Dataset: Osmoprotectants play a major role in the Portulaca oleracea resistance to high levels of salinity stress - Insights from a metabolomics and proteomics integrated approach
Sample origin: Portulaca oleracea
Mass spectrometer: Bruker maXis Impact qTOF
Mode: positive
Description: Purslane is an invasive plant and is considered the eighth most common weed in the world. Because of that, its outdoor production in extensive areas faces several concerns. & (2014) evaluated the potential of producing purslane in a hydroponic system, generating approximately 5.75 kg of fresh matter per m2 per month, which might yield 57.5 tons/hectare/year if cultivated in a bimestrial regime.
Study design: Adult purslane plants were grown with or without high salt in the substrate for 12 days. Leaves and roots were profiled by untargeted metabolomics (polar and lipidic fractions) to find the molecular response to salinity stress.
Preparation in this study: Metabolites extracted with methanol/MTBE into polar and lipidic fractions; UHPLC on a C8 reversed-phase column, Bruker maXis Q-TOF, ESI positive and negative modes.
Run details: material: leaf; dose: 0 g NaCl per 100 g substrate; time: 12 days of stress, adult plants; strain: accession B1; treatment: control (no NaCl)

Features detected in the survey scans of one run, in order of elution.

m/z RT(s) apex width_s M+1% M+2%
557.529 5 1.8e3 3 - -
1130.038 5 1.7e3 5 - -
810.750 5 1.6e3 6 - -
748.036 5 1.4e3 4 - -
1574.983 5 1.3e3 4 - -
433.331 5 1.2e3 4 - -
1311.922 5 8.3e2 4 - -
1310.976 5 1.8e3 4 - -
958.753 5 1.7e3 2 - -
1329.947 5 1.6e3 3 - -
365.342 5 1.6e3 3 - -
314.281 5 1.6e3 3 - -
310.312 5 1.6e3 3 - -
328.209 5 1.5e3 3 - -
393.372 5 1.4e3 3 - -
782.564 5 1.3e3 2 - -
387.324 5 1.3e3 4 - -
292.230 5 1.3e3 2 - -
828.602 5 1.2e3 2 - -
409.368 5 1.0e3 3 - -
564.608 5 1.0e3 2 - -
678.478 6 1.8e3 2 - -
498.327 6 1.7e3 2 - -
432.280 6 1.7e3 3 - -
326.305 6 1.6e3 2 - -
325.249 6 1.6e3 3 - -
352.212 6 1.6e3 3 - -
508.581 6 1.5e3 2 - -
468.389 6 1.5e3 4 - -
397.294 6 1.5e3 2 - -
466.535 6 1.5e3 2 - -
586.379 6 1.5e3 2 - -
514.353 6 1.4e3 2 - -
345.278 6 1.4e3 2 - -
424.365 6 1.3e3 5 - -
380.338 6 1.0e3 2 - -
401.340 6 9.8e2 2 - -
324.292 6 9.3e2 2 - -
527.405 6 8.5e2 2 - -
760.820 6 1.8e3 2 - -
297.109 6 1.8e3 2 - -
896.794 6 1.7e3 2 - -
329.245 6 1.6e3 2 - -
819.941 6 1.5e3 2 - -
318.168 6 1.4e3 2 - -
319.202 6 1.3e3 3 - -
357.276 6 1.3e3 2 - -
302.173 6 1.2e3 2 - -
344.029 6 1.2e3 2 - -
300.202 6 1.0e3 5 - -
526.430 6 1.0e3 2 - -
334.199 6 1.0e3 3 - -
296.259 6 8.6e2 2 - -
375.001 7 1.7e3 3 - -
361.309 7 1.7e3 3 - -
565.562 7 1.6e3 3 - -
1126.760 7 1.5e3 2 - -
291.159 7 1.4e3 4 - -
1267.044 7 1.3e3 5 - -
644.010 7 1.1e3 6 - -
537.530 7 1.1e3 3 - -
305.209 7 9.2e2 2 - -
1293.952 7 8.0e2 2 - -
796.736 7 1.8e3 2 72 -
296.217 7 1.6e3 3 - -
311.331 7 1.5e3 2 - -
413.369 7 1.2e3 4 - -
948.026 7 1.1e3 2 - -
852.797 7 9.5e2 2 - -
449.351 7 9.3e2 3 - -
922.775 8 1.8e3 2 - -
829.035 8 1.1e3 2 - -
356.909 12 1.5e3 28 - -
461.363 14 8.7e2 10 - -
896.641 14 7.8e2 6 - -
372.317 15 9.0e2 5 - -
362.865 15 7.9e2 6 - -
489.805 16 1.4e3 21 - -
839.100 16 9.6e2 6 - -
325.201 17 9.3e2 15 - -
299.160 17 9.0e2 4 - -
505.855 17 7.9e2 5 - -
353.265 18 8.1e2 3 - -
955.185 18 7.7e2 10 - -
306.141 19 1.1e3 14 - -
495.833 19 8.9e2 9 - -
308.193 19 8.2e2 13 - -
954.683 19 7.9e2 3 - -
415.271 20 7.8e2 4 - -
362.926 20 1.8e3 35 - -
362.866 22 9.2e2 5 - -
315.155 22 1.1e3 10 - -
345.141 22 8.4e2 5 - -
739.536 22 8.2e2 7 - -
397.273 23 1.0e3 11 - -
378.900 23 8.9e2 20 - -
486.306 24 9.0e2 32 - -
299.161 24 8.8e2 9 - -
300.896 25 1.2e3 24 - -
495.832 25 1.1e3 5 - -
